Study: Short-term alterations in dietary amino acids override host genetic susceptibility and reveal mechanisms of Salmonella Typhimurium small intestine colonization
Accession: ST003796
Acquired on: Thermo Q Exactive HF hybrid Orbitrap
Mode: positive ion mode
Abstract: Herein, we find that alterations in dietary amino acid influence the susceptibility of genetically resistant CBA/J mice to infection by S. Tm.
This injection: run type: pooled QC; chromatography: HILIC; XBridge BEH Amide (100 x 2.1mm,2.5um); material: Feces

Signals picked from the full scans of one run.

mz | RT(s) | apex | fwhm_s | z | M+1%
144.0657 | 497 | 1.8e6 | 8 | 1 | 7
145.0497 | 497 | 1.6e6 | 8 | - | -
97.0286 | 497 | 1.2e6 | 8 | - | -
202.0686 | 497 | 1.1e6 | 5 | - | -
238.1551 | 497 | 8.7e5 | 5 | - | -
414.2712 | 497 | 7.5e5 | 14 | 1 | 22
446.2977 | 497 | 6.7e5 | 7 | - | -
488.3077 | 497 | 5.9e5 | 12 | 1 | 27
516.3146 | 497 | 5.6e5 | 8 | - | -
456.2078 | 497 | 5.5e5 | 23 | 1 | 22
617.3618 | 497 | 5.2e5 | 5 | - | -
416.2871 | 497 | 4.4e5 | 7 | - | -
686.2630 | 497 | 4.0e5 | 7 | - | -
163.0602 | 497 | 4.0e5 | 8 | - | -
415.1822 | 497 | 3.9e5 | 7 | - | -
540.3142 | 497 | 3.8e5 | 7 | - | -
425.7665 | 497 | 3.1e5 | 5 | - | -
345.2245 | 498 | 2.4e6 | 7 | 1 | 14
219.1341 | 498 | 1.5e6 | 7 | - | -
445.7822 | 498 | 6.2e5 | 8 | 2 | 51
501.3144 | 498 | 5.3e5 | 7 | 1 | 35
434.2401 | 498 | 4.2e5 | 7 | - | -
545.3295 | 498 | 4.0e5 | 7 | - | -
275.1351 | 498 | 2.9e5 | 12 | - | -
177.0871 | 499 | 1.3e6 | 8 | - | -
304.1004 | 499 | 8.4e5 | 17 | 1 | 15
453.2457 | 499 | 8.0e5 | 13 | 1 | 24
474.2918 | 499 | 7.0e5 | 7 | - | -
541.1555 | 499 | 5.6e5 | 7 | - | -
306.1295 | 499 | 5.1e5 | 7 | - | -
371.2403 | 499 | 4.9e5 | 11 | - | -
110.0712 | 499 | 4.0e5 | 9 | - | -
373.2559 | 499 | 3.6e5 | 5 | - | -
585.3360 | 499 | 2.9e5 | 5 | - | -
732.3381 | 501 | 2.3e6 | 8 | 2 | 72
249.1082 | 501 | 1.7e6 | 14 | 1 | 9
205.0821 | 501 | 1.7e6 | 8 | - | -
155.0928 | 501 | 1.6e6 | 8 | - | -
347.1561 | 501 | 1.1e6 | 11 | 1 | 18
251.0697 | 501 | 8.7e5 | 7 | - | -
383.2037 | 501 | 8.0e5 | 14 | 1 | 19
908.4474 | 501 | 7.7e5 | 12 | 1 | 41
388.1823 | 501 | 6.3e5 | 8 | - | -
137.6101 | 501 | 5.5e5 | 7 | - | -
410.1654 | 501 | 5.0e5 | 7 | - | -
318.1297 | 501 | 4.7e5 | 14 | - | -
531.3501 | 501 | 4.6e5 | 8 | - | -
454.2751 | 501 | 3.3e5 | 8 | - | -
402.1871 | 501 | 2.9e5 | 5 | - | -
231.0977 | 502 | 2.1e6 | 8 | 1 | 12
131.1292 | 502 | 2.0e6 | 5 | - | -
277.1031 | 502 | 1.9e6 | 8 | 1 | 10
340.1979 | 502 | 1.5e6 | 8 | 1 | 17
708.8779 | 502 | 9.9e5 | 8 | 2 | 84
259.0925 | 502 | 4.2e5 | 12 | - | -
409.2448 | 502 | 3.1e5 | 10 | - | -
187.1442 | 503 | 2.1e6 | 5 | 1 | 8
354.2136 | 503 | 9.5e5 | 6 | 1 | 27
564.3334 | 503 | 5.2e5 | 8 | 2 | 57
314.6742 | 503 | 3.1e5 | 6 | - | -
243.1704 | 505 | 2.0e6 | 6 | - | -
152.1243 | 505 | 1.6e6 | 7 | 1 | 11
365.1054 | 505 | 1.4e6 | 18 | 1 | 14
325.1128 | 505 | 1.2e6 | 7 | - | -
558.3609 | 505 | 1.1e6 | 6 | 1 | 30
403.1938 | 505 | 9.0e5 | 6 | - | -
310.0960 | 505 | 7.7e5 | 9 | - | -
707.2215 | 505 | 7.0e5 | 6 | 1 | 29
515.3306 | 505 | 6.7e5 | 6 | - | -
397.2195 | 505 | 6.6e5 | 7 | - | -
365.2396 | 505 | 6.4e5 | 5 | - | -
428.2176 | 505 | 5.8e5 | 9 | 2 | 36
342.1395 | 505 | 3.4e5 | 7 | - | -
797.3474 | 505 | 3.3e5 | 5 | - | -
128.6229 | 505 | 3.3e5 | 6 | - | -
317.1457 | 506 | 6.6e5 | 7 | - | -
473.3084 | 506 | 6.5e5 | 7 | - | -
403.2301 | 506 | 6.1e5 | 7 | - | -
589.3557 | 506 | 5.5e5 | 6 | 1 | 32
400.7714 | 506 | 5.4e5 | 7 | 2 | 60
333.1398 | 506 | 5.2e5 | 10 | - | -
230.1138 | 506 | 4.7e5 | 5 | - | -
434.1885 | 506 | 4.6e5 | 6 | - | -
373.1717 | 506 | 4.2e5 | 21 | - | -
258.1688 | 506 | 3.3e5 | 5 | - | -
331.2339 | 507 | 2.3e6 | 6 | 1 | 17
374.1655 | 507 | 2.1e6 | 7 | 1 | 13
374.2396 | 507 | 1.9e6 | 7 | - | -
74.0236 | 507 | 1.8e6 | 8 | - | -
361.2444 | 507 | 1.6e6 | 6 | 1 | 20
379.1203 | 507 | 1.4e6 | 6 | 1 | 15
246.0973 | 507 | 1.3e6 | 10 | 1 | 13
187.0715 | 507 | 8.9e5 | 12 | - | -
721.2373 | 507 | 7.5e5 | 7 | 1 | 34
186.0874 | 507 | 7.3e5 | 6 | - | -
195.0865 | 507 | 7.0e5 | 7 | - | -
428.2868 | 507 | 6.7e5 | 12 | 1 | 24
735.2529 | 507 | 6.6e5 | 6 | - | -
357.1391 | 507 | 5.1e5 | 7 | - | -
405.1616 | 507 | 5.0e5 | 6 | - | -
